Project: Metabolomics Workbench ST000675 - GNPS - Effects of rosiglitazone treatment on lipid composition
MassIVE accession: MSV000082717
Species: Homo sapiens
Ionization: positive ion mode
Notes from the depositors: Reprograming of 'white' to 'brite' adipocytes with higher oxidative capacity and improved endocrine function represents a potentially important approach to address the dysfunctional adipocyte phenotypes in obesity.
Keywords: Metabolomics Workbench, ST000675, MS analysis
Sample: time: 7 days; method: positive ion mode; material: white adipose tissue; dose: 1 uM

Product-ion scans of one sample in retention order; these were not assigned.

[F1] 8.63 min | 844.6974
{171.118, 1},
{207.135, 2},
{493.400, 1},
{519.409, 2},
{523.444, 1},
{543.404, 5},
{545.420, 97},
{547.436, 9},
{547.476, 2},
{549.482, 2},
{550.486, 2},
{552.498, 1},
{571.434, 13},
{573.452, 2},
{573.477, 1},
{575.500, 5},
{577.517, 9},
{578.527, 1},
{587.463, 1},
{599.457, 2},
{599.496, 2},
{601.528, 2},
{603.532, 43},
{604.547, 1},
{809.652, 3},
{826.682, 1},
{827.674, 100},
{844.701, 79}

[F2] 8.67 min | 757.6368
{293.228, 6},
{294.230, 6},
{311.238, 10},
{312.239, 9},
{313.277, 8},
{314.279, 7},
{410.329, 5},
{411.346, 92},
{412.350, 100},
{459.360, 5},
{462.363, 5},
{483.339, 14},
{483.357, 7},
{484.348, 34},
{526.381, 7},
{533.447, 9},
{534.460, 14},
{551.504, 5},
{552.498, 6},
{552.516, 6},
{573.482, 10},
{574.484, 33},
{576.514, 4},
{623.497, 5},
{624.500, 37},
{656.559, 5},
{722.619, 5},
{740.595, 25}

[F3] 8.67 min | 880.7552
{277.215, 3},
{313.275, 2},
{465.357, 1},
{467.372, 4},
{507.400, 5},
{521.421, 2},
{547.471, 2},
{549.482, 8},
{551.501, 28},
{561.452, 3},
{563.463, 3},
{565.478, 1},
{571.469, 1},
{575.496, 2},
{577.511, 4},
{589.479, 47},
{591.485, 2},
{603.522, 1},
{605.543, 1},
{607.485, 5},
{617.510, 4},
{721.595, 13},
{827.705, 5},
{829.708, 2},
{845.714, 28},
{862.742, 2},
{863.724, 6},
{880.751, 100}

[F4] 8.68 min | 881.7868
{277.216, 7},
{278.219, 5},
{313.273, 4},
{467.370, 7},
{468.371, 6},
{507.400, 8},
{508.406, 11},
{549.483, 9},
{550.486, 15},
{551.499, 29},
{552.504, 53},
{562.456, 6},
{564.463, 5},
{577.513, 5},
{578.517, 9},
{589.477, 50},
{590.482, 100},
{604.533, 4},
{607.491, 4},
{608.490, 10},
{617.510, 4},
{618.516, 6},
{721.592, 8},
{722.592, 34},
{828.705, 13},
{846.719, 83},
{863.740, 9},
{864.725, 12}

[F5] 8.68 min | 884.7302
{277.217, 1},
{279.232, 1},
{547.471, 2},
{549.488, 1},
{550.492, 1},
{551.496, 1},
{563.465, 1},
{569.456, 1},
{571.468, 12},
{573.485, 10},
{575.501, 2},
{585.444, 1},
{587.464, 22},
{589.479, 27},
{591.494, 1},
{592.499, 1},
{593.499, 2},
{597.485, 11},
{599.500, 4},
{601.516, 3},
{611.465, 3},
{613.478, 15},
{615.489, 1},
{796.618, 1},
{849.693, 10},
{866.709, 1},
{867.703, 23},
{884.726, 100}

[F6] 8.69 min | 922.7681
{277.216, 2},
{293.210, 1},
{313.273, 2},
{339.289, 2},
{467.371, 6},
{491.372, 5},
{493.388, 8},
{505.389, 5},
{519.402, 1},
{523.398, 1},
{531.403, 4},
{532.413, 2},
{575.499, 1},
{577.517, 39},
{587.466, 2},
{589.482, 14},
{605.474, 4},
{615.496, 23},
{623.486, 1},
{631.491, 6},
{649.503, 2},
{747.608, 9},
{788.656, 2},
{853.720, 2},
{869.717, 2},
{871.733, 14},
{887.723, 4},
{922.762, 100}

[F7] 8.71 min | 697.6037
{59.065, 14},
{95.091, 1},
{148.125, 2},
{149.131, 1},
{175.148, 2},
{179.175, 1},
{189.165, 1},
{261.266, 1},
{293.210, 5},
{294.217, 1},
{300.271, 1},
{311.218, 3},
{312.221, 2},
{369.351, 17},
{370.354, 20},
{398.327, 2},
{399.335, 2},
{400.337, 1},
{408.330, 2},
{410.336, 2},
{426.369, 2},
{479.415, 1},
{524.457, 2},
{580.536, 4},
{582.539, 5},
{680.550, 4},
{680.598, 2},
{697.605, 100}

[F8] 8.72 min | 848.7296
{291.195, 4},
{309.278, 3},
{521.458, 3},
{523.473, 5},
{531.439, 3},
{535.473, 7},
{549.433, 7},
{549.487, 11},
{551.463, 7},
{551.505, 3},
{557.458, 11},
{559.468, 5},
{561.487, 7},
{571.474, 5},
{573.483, 6},
{574.499, 2},
{575.427, 15},
{575.497, 25},
{577.510, 17},
{589.484, 8},
{603.462, 7},
{603.526, 2},
{693.574, 2},
{795.681, 6},
{799.639, 3},
{813.686, 70},
{831.677, 25},
{848.724, 100}

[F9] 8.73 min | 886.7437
{259.206, 2},
{261.223, 1},
{547.467, 1},
{569.453, 4},
{571.469, 8},
{573.486, 14},
{575.500, 8},
{587.463, 3},
{588.467, 2},
{589.479, 12},
{590.483, 1},
{591.492, 4},
{595.469, 9},
{597.487, 6},
{599.501, 12},
{601.516, 3},
{613.480, 1},
{615.494, 6},
{833.694, 4},
{851.708, 100},
{868.728, 2},
{869.711, 8},
{886.740, 68}

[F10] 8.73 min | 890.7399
{293.213, 5},
{557.454, 3},
{561.488, 6},
{563.502, 14},
{573.453, 10},
{574.493, 4},
{575.490, 9},
{577.516, 5},
{591.460, 12},
{597.486, 2},
{599.481, 3},
{600.504, 4},
{601.507, 4},
{603.465, 2},
{603.529, 6},
{605.476, 5},
{613.480, 6},
{615.500, 2},
{617.476, 14},
{619.495, 2},
{631.491, 13},
{837.694, 5},
{839.708, 13},
{854.726, 3},
{855.725, 40},
{872.734, 5},
{873.728, 10},
{890.744, 100}

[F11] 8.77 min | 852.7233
{243.213, 1},
{259.206, 2},
{261.221, 4},
{277.217, 7},
{285.242, 1},
{313.272, 2},
{317.246, 1},
{333.246, 2},
{439.339, 2},
{467.372, 2},
{523.471, 59},
{533.419, 1},
{543.443, 1},
{545.457, 11},
{549.486, 2},
{561.450, 37},
{571.472, 2},
{573.486, 7},
{577.516, 3},
{589.480, 27},
{596.474, 1},
{693.562, 2},
{783.680, 4},
{799.678, 8},
{801.692, 19},
{817.692, 17},
{834.711, 7},
{852.722, 100}

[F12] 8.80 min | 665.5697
{71.048, 2},
{149.133, 4},
{264.272, 5},
{265.249, 9},
{381.301, 9},
{383.312, 58},
{409.332, 100},
{409.382, 3},
{410.333, 8},
{560.507, 7},
{577.513, 76},
{577.544, 5},
{630.529, 15},
{630.571, 7},
{665.564, 97}

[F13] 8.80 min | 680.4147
{245.232, 9},
{381.314, 8},
{383.314, 88},
{383.334, 4},
{407.299, 8},
{407.319, 88},
{409.326, 4},
{409.346, 12},
{495.237, 9},
{551.328, 33},
{575.492, 98},
{575.532, 5},
{603.535, 5},
{607.379, 15},
{607.404, 34},
{645.582, 25},
{663.442, 100},
{663.475, 18},
{663.568, 10}

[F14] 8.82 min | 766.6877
{74.099, 2},
{88.114, 2},
{102.129, 11},
{116.144, 1},
{239.237, 1},
{265.253, 1},
{313.273, 3},
{339.291, 3},
{449.359, 2},
{467.370, 11},
{475.379, 3},
{493.388, 15},
{535.468, 2},
{563.516, 1},
{577.515, 100},
{579.547, 1},
{581.537, 2},
{731.624, 2},
{749.607, 2},
{749.630, 3}

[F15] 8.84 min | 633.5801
{252.268, 11},
{253.271, 7},
{264.268, 100},
{265.271, 70},
{282.281, 15},
{283.283, 13},
{293.210, 8},
{294.214, 7},
{295.218, 2},
{368.387, 4},
{369.381, 3},
{603.623, 8},
{615.623, 49}

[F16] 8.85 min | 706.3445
{407.301, 10},
{409.321, 20},
{409.348, 14},
{433.345, 12},
{461.368, 21},
{523.475, 100},
{601.511, 32},
{603.529, 14},
{689.591, 27}

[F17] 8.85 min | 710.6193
{263.237, 1},
{264.239, 1},
{265.249, 2},
{266.255, 1},
{407.316, 5},
{408.317, 11},
{409.328, 24},
{410.334, 38},
{411.338, 36},
{412.349, 16},
{413.353, 12},
{435.346, 4},
{436.349, 12},
{437.353, 11},
{438.364, 1},
{439.369, 1},
{493.417, 1},
{521.446, 1},
{522.458, 1},
{523.464, 2},
{575.502, 1},
{576.503, 7},
{577.507, 20},
{603.534, 3},
{604.536, 13},
{605.539, 52},
{693.590, 3},
{710.615, 100}

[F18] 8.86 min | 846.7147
{235.171, 4},
{277.218, 4},
{519.407, 3},
{525.396, 2},
{535.467, 6},
{545.418, 5},
{547.437, 22},
{549.482, 8},
{550.490, 3},
{551.474, 3},
{552.505, 3},
{561.450, 3},
{573.446, 34},
{575.483, 9},
{577.519, 15},
{587.467, 10},
{589.479, 3},
{601.500, 6},
{605.550, 2},
{615.497, 3},
{623.499, 7},
{657.564, 2},
{661.616, 3},
{811.678, 2},
{811.718, 2},
{828.690, 3},
{829.691, 76},
{846.716, 100}

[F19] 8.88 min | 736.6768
{435.348, 23},
{436.350, 51},
{437.357, 73},
{438.367, 72},
{439.369, 68},
{440.381, 13},
{441.386, 10},
{463.374, 7},
{464.382, 8},
{465.383, 9},
{489.394, 6},
{490.397, 20},
{491.400, 24},
{518.427, 18},
{519.432, 29},
{520.443, 10},
{521.446, 15},
{546.458, 7},
{547.463, 15},
{548.475, 15},
{549.477, 25},
{575.491, 13},
{601.517, 7},
{602.521, 33},
{603.524, 100},
{631.552, 9},
{701.593, 7},
{719.605, 34}

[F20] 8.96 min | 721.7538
{88.114, 38},
{337.278, 10},
{338.278, 9},
{340.294, 5},
{407.319, 4},
{408.326, 9},
{421.339, 2},
{423.342, 8},
{423.382, 6},
{424.355, 15},
{424.381, 13},
{436.349, 5},
{448.360, 3},
{537.484, 4},
{538.490, 10},
{549.502, 2},
{575.521, 3},
{576.503, 5},
{580.538, 6},
{588.510, 3},
{606.537, 5},
{606.555, 8},
{616.531, 12},
{616.642, 5},
{634.649, 15},
{686.612, 82},
{704.624, 17},
{721.756, 100}

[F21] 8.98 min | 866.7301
{88.114, 3},
{313.273, 1},
{537.484, 2},
{547.469, 11},
{548.474, 29},
{549.481, 37},
{550.491, 31},
{551.494, 30},
{567.476, 2},
{573.484, 9},
{574.490, 27},
{575.495, 45},
{576.506, 43},
{577.509, 49},
{578.517, 4},
{579.528, 2},
{589.487, 2},
{593.505, 1},
{601.523, 4},
{602.521, 12},
{603.526, 19},
{604.541, 2},
{605.537, 2},
{813.722, 8},
{830.726, 6},
{831.732, 100},
{848.739, 2},
{849.738, 24}

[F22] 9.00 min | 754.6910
{88.114, 43},
{211.207, 1},
{239.239, 1},
{467.408, 3},
{481.387, 2},
{495.440, 18},
{509.429, 1},
{523.470, 55},
{551.497, 3},
{579.534, 1},
{719.582, 1},
{737.620, 3},
{754.684, 100}

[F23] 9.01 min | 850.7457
{261.221, 2},
{523.476, 2},
{533.450, 3},
{535.468, 5},
{536.475, 2},
{537.485, 14},
{547.467, 2},
{549.480, 6},
{550.462, 2},
{551.466, 13},
{552.474, 2},
{559.468, 9},
{561.486, 4},
{563.499, 14},
{573.485, 7},
{575.503, 7},
{576.489, 3},
{577.489, 34},
{579.498, 3},
{587.505, 2},
{590.487, 3},
{591.494, 9},
{605.511, 5},
{797.701, 3},
{815.708, 28},
{833.688, 4},
{833.721, 5},
{850.737, 100}

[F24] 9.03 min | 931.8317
{88.115, 5},
{275.202, 8},
{293.211, 10},
{576.504, 9},
{578.518, 7},
{597.487, 6},
{598.488, 10},
{601.517, 8},
{602.519, 19},
{603.533, 36},
{604.535, 76},
{612.472, 6},
{613.478, 26},
{614.482, 48},
{615.495, 8},
{616.495, 14},
{629.478, 8},
{630.479, 14},
{631.490, 39},
{632.494, 77},
{633.503, 5},
{634.508, 10},
{640.496, 7},
{878.725, 35},
{880.742, 71},
{896.736, 100},
{913.755, 21},
{914.746, 28}

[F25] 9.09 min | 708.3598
{245.223, 3},
{337.266, 26},
{407.318, 21},
{409.331, 100},
{409.379, 11},
{411.336, 27},
{411.376, 18},
{435.339, 18},
{435.358, 7},
{519.437, 16},
{575.507, 58},
{603.525, 79},
{603.555, 13}

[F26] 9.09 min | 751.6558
{59.064, 11},
{450.358, 1},
{452.359, 1},
{453.386, 3},
{454.404, 1},
{455.391, 1},
{455.412, 1},
{469.389, 1},
{477.387, 1},
{478.383, 2},
{491.396, 2},
{495.340, 3},
{495.390, 1},
{504.403, 2},
{505.395, 2},
{523.374, 1},
{523.468, 1},
{524.478, 2},
{536.455, 1},
{545.451, 2},
{550.476, 1},
{575.489, 1},
{576.503, 3},
{577.509, 2},
{578.526, 1},
{618.544, 1},
{734.608, 1},
{751.650, 100}

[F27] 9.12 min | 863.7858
{253.216, 2},
{279.232, 5},
{280.236, 2},
{547.470, 14},
{548.474, 25},
{549.485, 39},
{550.489, 68},
{563.465, 44},
{564.469, 79},
{565.480, 20},
{566.484, 37},
{575.501, 24},
{576.505, 50},
{577.516, 2},
{578.519, 5},
{589.480, 49},
{590.484, 100},
{591.496, 30},
{592.499, 62},
{603.531, 2},
{604.536, 7},
{617.511, 31},
{618.515, 76},
{619.528, 2},
{620.529, 5},
{828.711, 4},
{845.722, 2},
{846.721, 64}

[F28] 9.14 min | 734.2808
{233.192, 7},
{409.336, 23},
{411.353, 30},
{435.335, 7},
{435.354, 14},
{437.367, 34},
{439.370, 4},
{439.394, 9},
{461.367, 29},
{465.396, 6},
{489.380, 15},
{493.431, 4},
{495.434, 20},
{517.428, 14},
{521.463, 9},
{523.479, 21},
{547.465, 8},
{549.482, 24},
{551.506, 100},
{573.499, 12},
{575.507, 19},
{577.509, 30},
{577.531, 16},
{605.537, 8},
{605.562, 8},
{699.570, 3}

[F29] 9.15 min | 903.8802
{59.065, 6},
{291.196, 10},
{292.197, 4},
{575.500, 10},
{576.507, 16},
{577.513, 11},
{578.520, 21},
{586.495, 4},
{588.508, 4},
{589.519, 8},
{590.518, 15},
{598.480, 6},
{601.521, 7},
{602.529, 9},
{603.467, 12},
{603.519, 15},
{604.489, 30},
{604.533, 20},
{605.516, 5},
{606.506, 13},
{616.505, 6},
{617.501, 4},
{618.516, 5},
{629.478, 19},
{630.481, 43},
{868.744, 98},
{885.756, 4},
{886.717, 100}

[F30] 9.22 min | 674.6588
{359.345, 17},
{639.622, 100},
{640.603, 4},
{657.638, 2},
{674.658, 12}
